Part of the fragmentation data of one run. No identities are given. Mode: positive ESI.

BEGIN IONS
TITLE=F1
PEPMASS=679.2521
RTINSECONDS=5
337.104 57
338.107 14
365.135 100
366.138 25
END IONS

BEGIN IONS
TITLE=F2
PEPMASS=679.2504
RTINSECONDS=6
337.104 48
338.110 11
365.135 100
366.139 22
END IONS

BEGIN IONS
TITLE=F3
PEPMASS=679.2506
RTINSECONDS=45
337.104 49
338.108 11
365.135 100
366.139 23
END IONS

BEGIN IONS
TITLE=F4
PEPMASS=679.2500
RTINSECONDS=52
337.104 49
338.107 11
365.135 100
366.139 22
END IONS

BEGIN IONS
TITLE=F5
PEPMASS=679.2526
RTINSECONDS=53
337.104 61
338.107 10
365.135 100
366.139 18
367.138 4
END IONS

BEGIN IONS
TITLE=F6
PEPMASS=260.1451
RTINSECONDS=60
107.085 6
109.042 5
118.046 25
125.096 9
127.052 17
129.022 5
143.107 5
144.062 20
145.017 5
151.069 7
162.081 13
171.085 100
173.049 6
180.090 64
181.052 5
199.064 27
217.074 51
235.083 7
END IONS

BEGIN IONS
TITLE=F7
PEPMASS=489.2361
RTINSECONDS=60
169.015 4
171.086 9
180.091 7
187.028 15
199.064 11
205.037 26
217.073 17
223.049 7
235.084 6
311.116 35
312.120 5
329.126 100
330.131 13
347.139 4
END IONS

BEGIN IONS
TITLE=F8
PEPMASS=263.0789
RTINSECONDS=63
105.032 5
107.085 5
125.097 7
143.105 6
171.084 5
180.093 4
199.067 7
217.071 13
261.130 100
END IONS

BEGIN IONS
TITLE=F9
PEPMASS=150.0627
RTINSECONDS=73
77.040 27
95.049 33
105.036 100
106.036 12
END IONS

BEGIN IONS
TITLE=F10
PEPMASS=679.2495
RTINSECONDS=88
337.104 51
338.106 10
365.135 100
366.138 23
367.142 4
END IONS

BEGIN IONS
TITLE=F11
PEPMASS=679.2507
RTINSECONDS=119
337.104 51
338.109 9
365.135 100
366.139 22
END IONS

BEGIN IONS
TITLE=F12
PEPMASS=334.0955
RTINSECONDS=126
105.034 29
149.059 100
150.063 9
END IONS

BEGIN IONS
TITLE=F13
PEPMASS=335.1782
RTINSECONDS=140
70.067 8
105.034 42
106.037 12
122.034 4
123.043 7
137.059 39
149.020 5
149.059 100
150.062 46
151.067 9
160.993 6
167.069 40
168.071 4
197.011 6
211.073 4
215.022 16
240.164 4
335.177 5
END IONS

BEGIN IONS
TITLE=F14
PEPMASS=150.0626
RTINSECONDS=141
77.040 19
95.050 32
105.036 100
106.039 9
END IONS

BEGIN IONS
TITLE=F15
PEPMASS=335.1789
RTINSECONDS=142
86.100 4
105.034 38
106.037 15
137.061 37
149.058 100
150.063 54
151.068 6
167.045 4
167.070 55
168.073 7
215.018 9
243.099 7
259.028 6
261.063 5
END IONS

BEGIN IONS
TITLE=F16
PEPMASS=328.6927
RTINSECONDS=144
84.081 4
86.098 5
105.033 32
130.068 4
147.113 5
149.059 100
173.128 7
175.086 4
244.164 13
END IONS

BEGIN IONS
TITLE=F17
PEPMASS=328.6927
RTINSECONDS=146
70.067 7
86.096 5
105.034 32
130.084 5
147.111 5
149.059 100
244.164 12
END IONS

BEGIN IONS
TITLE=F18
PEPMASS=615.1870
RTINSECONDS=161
301.072 13
337.103 100
338.105 19
339.142 4
END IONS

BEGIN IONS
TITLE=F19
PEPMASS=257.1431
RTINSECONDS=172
70.067 12
83.060 6
86.098 21
93.045 7
103.055 7
105.033 4
110.071 100
111.077 8
120.080 22
166.059 4
178.134 5
235.118 10
END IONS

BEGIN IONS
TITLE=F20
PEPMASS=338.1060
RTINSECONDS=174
70.067 20
72.083 23
105.032 28
110.071 24
120.080 77
143.117 100
164.106 17
166.061 16
166.085 26
175.116 18
181.050 71
182.049 27
190.130 15
215.022 21
219.013 29
230.136 14
251.150 14
338.104 59
END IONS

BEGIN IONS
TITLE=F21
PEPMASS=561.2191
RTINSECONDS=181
86.097 13
143.117 7
157.096 6
171.112 6
213.041 12
228.133 5
231.052 45
237.085 7
249.063 78
250.067 7
262.069 12
279.095 14
285.155 5
296.122 16
337.103 11
387.131 100
388.134 17
405.140 5
END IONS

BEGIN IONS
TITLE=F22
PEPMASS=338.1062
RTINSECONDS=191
70.065 32
86.097 27
105.033 23
110.073 20
120.081 29
130.084 23
136.074 19
141.100 20
144.078 17
169.095 16
171.034 16
197.009 33
207.062 18
215.016 16
229.153 32
235.085 20
323.182 29
338.105 100
END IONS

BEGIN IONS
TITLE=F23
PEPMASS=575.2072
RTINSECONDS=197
86.096 5
130.049 6
147.075 17
167.068 6
199.179 22
201.120 5
227.174 19
228.174 5
248.122 26
249.110 12
250.113 7
261.106 7
265.139 8
307.148 6
337.102 17
365.135 19
572.321 8
575.207 100
END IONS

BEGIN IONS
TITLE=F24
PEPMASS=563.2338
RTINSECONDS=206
245.068 15
263.077 21
267.154 6
301.094 38
302.097 5
319.104 100
320.108 12
563.234 7
END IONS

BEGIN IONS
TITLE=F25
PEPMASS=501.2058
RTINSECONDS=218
107.048 16
149.058 2
158.997 3
177.007 5
181.047 3
185.048 4
209.149 7
263.084 2
263.117 2
268.095 15
283.148 4
285.064 3
291.123 4
309.099 3
355.119 3
498.235 3
499.220 3
501.206 100
END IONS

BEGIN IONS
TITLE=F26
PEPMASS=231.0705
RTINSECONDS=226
77.040 7
95.050 10
105.034 63
106.036 19
149.058 18
150.062 12
160.989 20
163.024 6
178.999 40
197.010 67
198.014 5
215.021 100
216.022 9
END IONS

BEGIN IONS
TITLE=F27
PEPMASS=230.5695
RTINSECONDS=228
77.040 8
95.048 10
105.034 100
106.036 10
149.058 63
150.062 8
160.989 7
163.023 4
179.000 21
181.035 5
197.010 31
198.014 4
215.021 41
END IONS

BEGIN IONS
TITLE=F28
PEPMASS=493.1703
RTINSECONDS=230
197.010 17
215.019 11
227.124 9
233.077 8
245.067 29
263.078 53
267.051 20
281.133 12
281.171 12
283.080 19
283.149 18
285.064 28
301.092 100
302.094 18
303.029 14
303.074 15
319.103 29
491.249 12
END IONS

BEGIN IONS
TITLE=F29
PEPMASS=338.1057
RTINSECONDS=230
95.087 8
105.034 19
111.079 9
123.079 11
137.058 13
149.058 14
160.989 13
179.000 24
197.009 68
198.012 11
215.020 100
221.078 22
267.050 21
285.062 26
313.060 8
335.176 13
336.184 22
338.101 30
END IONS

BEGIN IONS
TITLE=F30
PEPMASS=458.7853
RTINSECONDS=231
89.061 12
97.066 5
105.033 7
133.085 10
149.058 13
177.087 6
197.010 7
215.024 9
233.076 100
234.080 7
241.075 7
245.068 5
247.092 5
249.142 18
251.160 6
263.078 6
285.058 6
457.237 6
END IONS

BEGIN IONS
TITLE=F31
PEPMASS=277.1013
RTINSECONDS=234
93.068 6
98.974 5
105.034 12
107.085 5
116.984 8
119.086 6
133.100 7
134.993 7
135.078 6
137.096 7
145.101 6
151.064 5
157.015 14
162.091 5
177.113 8
211.076 8
215.021 8
277.103 100
END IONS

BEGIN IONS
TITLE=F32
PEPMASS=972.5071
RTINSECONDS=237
86.097 30
136.075 25
229.116 16
235.142 53
243.131 22
245.183 57
263.137 100
358.156 18
362.205 30
620.286 23
729.359 22
733.374 25
850.422 50
850.922 44
851.421 21
906.963 18
907.464 24
972.508 50
END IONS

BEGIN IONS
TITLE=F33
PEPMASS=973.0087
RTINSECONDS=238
86.097 40
136.075 25
235.141 72
243.131 23
245.183 45
263.136 100
264.138 20
362.204 30
491.245 17
620.289 21
729.355 20
729.858 17
733.369 21
850.422 42
850.921 39
851.427 22
907.460 18
973.011 41
END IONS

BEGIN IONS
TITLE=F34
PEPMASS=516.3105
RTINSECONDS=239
89.059 20
109.101 7
124.080 9
127.036 8
133.084 24
135.116 14
177.112 13
181.050 7
191.141 10
211.168 8
233.075 17
259.082 8
285.066 8
303.110 8
305.132 100
306.136 20
307.149 7
347.135 8
END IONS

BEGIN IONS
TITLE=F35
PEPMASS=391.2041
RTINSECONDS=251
105.031 4
111.043 5
125.095 12
133.102 4
149.059 5
153.091 6
189.110 4
203.091 7
227.125 10
235.093 5
245.135 7
251.121 10
333.171 4
373.190 11
389.189 14
389.247 100
391.204 84
END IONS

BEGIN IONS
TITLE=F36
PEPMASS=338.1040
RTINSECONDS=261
95.048 11
99.045 9
105.034 17
131.083 8
137.095 8
145.101 8
149.058 10
161.058 8
165.093 8
167.066 16
184.090 10
197.008 19
215.020 28
267.053 12
271.082 7
335.181 66
336.183 100
338.105 40
END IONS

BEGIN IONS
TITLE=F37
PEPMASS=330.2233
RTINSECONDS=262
105.033 25
125.059 5
149.058 100
150.062 5
209.115 16
END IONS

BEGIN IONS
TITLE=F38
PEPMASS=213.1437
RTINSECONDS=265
77.038 6
95.049 14
105.033 100
105.071 5
106.037 10
149.058 53
150.061 7
END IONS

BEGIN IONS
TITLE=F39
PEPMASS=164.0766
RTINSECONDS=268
77.039 20
95.049 28
105.035 100
106.040 6
END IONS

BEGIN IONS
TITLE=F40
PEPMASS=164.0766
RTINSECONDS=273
77.039 21
95.049 27
105.034 100
106.038 6
END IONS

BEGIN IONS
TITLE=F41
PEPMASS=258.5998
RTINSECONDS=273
95.049 5
105.033 100
106.036 9
160.989 9
163.073 32
178.999 23
197.010 38
211.025 5
215.020 53
216.023 4
END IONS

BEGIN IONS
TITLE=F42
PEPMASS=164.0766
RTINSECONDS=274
77.040 20
95.049 26
105.034 100
106.038 7
END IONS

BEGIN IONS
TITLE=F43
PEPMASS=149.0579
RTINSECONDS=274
77.040 13
95.048 19
96.051 4
105.034 100
106.037 7
149.058 15
END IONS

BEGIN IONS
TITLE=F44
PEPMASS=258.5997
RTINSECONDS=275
95.048 5
105.033 100
106.036 7
160.989 9
163.073 32
178.999 21
197.009 36
215.020 45
216.024 4
END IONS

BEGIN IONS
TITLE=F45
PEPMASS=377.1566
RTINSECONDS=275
105.033 40
149.058 7
160.989 10
179.000 24
191.058 10
197.009 42
197.081 12
206.085 4
209.066 12
215.020 60
216.025 5
255.050 5
258.098 100
259.097 5
295.082 25
296.086 4
313.092 27
375.173 6
END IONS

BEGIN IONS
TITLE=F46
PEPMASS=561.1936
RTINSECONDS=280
179.001 13
197.008 21
215.019 37
237.041 7
261.107 19
277.071 10
295.082 54
313.090 72
314.092 12
321.165 14
323.075 100
323.177 10
324.077 16
341.087 88
342.089 18
353.224 6
387.201 8
559.305 6
END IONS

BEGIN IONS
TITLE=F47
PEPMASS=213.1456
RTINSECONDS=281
77.039 7
79.055 14
81.070 24
91.054 16
93.070 13
95.049 16
95.086 10
105.033 100
105.070 10
106.037 8
107.085 16
117.069 7
121.100 6
131.084 5
133.100 7
149.057 49
150.059 4
END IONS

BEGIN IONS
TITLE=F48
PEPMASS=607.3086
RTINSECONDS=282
261.105 7
262.109 4
269.104 8
277.212 12
287.112 9
295.225 9
351.177 7
365.131 12
366.135 16
367.138 4
369.191 48
370.191 7
387.200 100
388.204 21
607.307 9
END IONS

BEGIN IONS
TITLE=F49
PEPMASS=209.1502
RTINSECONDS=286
77.040 10
95.049 10
105.033 100
106.037 4
149.059 51
169.074 5
193.073 7
END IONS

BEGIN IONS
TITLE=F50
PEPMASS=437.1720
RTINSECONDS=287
175.111 9
235.129 17
317.131 5
377.153 12
435.158 100
435.231 7
435.264 11
437.170 10
END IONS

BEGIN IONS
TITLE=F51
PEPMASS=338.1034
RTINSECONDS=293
95.086 40
97.103 37
107.081 36
131.084 42
135.080 41
161.095 57
178.997 38
215.014 36
215.111 40
227.056 47
245.065 86
263.078 91
318.239 41
319.103 44
336.183 41
336.212 44
336.249 71
338.104 100
END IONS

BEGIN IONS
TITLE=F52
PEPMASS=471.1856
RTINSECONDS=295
97.100 11
125.096 10
227.056 11
227.124 20
233.073 27
245.067 77
245.135 8
259.087 12
261.106 100
262.112 8
263.076 74
264.078 9
283.082 9
301.093 61
302.095 8
319.099 21
469.224 8
471.185 74
END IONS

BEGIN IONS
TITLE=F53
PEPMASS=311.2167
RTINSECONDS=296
81.072 9
93.070 10
95.049 7
95.085 9
105.033 50
107.085 7
119.084 7
121.100 6
123.079 6
125.094 11
133.100 7
135.077 9
135.115 9
145.099 7
147.115 7
149.058 100
149.096 8
215.023 8
END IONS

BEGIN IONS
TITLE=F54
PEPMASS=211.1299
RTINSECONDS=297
77.040 7
95.048 11
105.033 100
149.058 47
END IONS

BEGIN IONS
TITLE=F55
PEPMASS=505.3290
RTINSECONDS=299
105.032 3
111.041 3
125.096 4
149.057 3
181.118 3
189.110 3
209.114 3
227.126 12
245.137 6
265.136 3
267.154 3
283.151 4
285.099 6
453.241 3
471.252 6
503.259 5
503.288 8
505.328 100
END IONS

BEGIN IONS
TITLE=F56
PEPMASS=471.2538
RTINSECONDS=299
109.099 7
111.044 6
125.094 15
137.093 8
153.127 8
155.106 6
163.110 10
181.120 15
191.106 7
227.125 24
233.077 33
234.079 6
259.090 8
261.105 100
262.104 12
285.097 6
469.272 8
471.256 11
END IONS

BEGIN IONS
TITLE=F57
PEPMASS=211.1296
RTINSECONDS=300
77.039 7
83.050 4
91.054 7
95.048 15
105.033 100
105.068 7
106.036 5
149.058 45
END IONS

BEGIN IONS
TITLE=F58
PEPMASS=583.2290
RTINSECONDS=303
143.083 19
159.113 5
201.124 28
261.145 5
267.152 7
283.126 5
343.146 12
387.199 5
403.169 22
404.170 5
463.186 39
464.190 10
523.208 67
524.212 17
580.344 6
581.279 4
581.354 10
583.229 100
END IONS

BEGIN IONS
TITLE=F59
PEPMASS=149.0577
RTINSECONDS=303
77.039 23
95.049 31
105.034 100
106.036 8
149.057 11
END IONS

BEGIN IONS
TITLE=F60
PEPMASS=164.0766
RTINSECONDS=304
77.039 19
84.961 4
95.049 21
105.035 100
106.036 13
END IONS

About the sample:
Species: Homo sapiens
Acquired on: maXis
Preparation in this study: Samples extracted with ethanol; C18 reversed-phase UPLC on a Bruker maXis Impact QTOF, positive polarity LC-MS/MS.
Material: oral cavity swab
Clinical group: healthy late preterm infant
Method: C18 RP-UPLC maXis Impact positive mode
MassIVE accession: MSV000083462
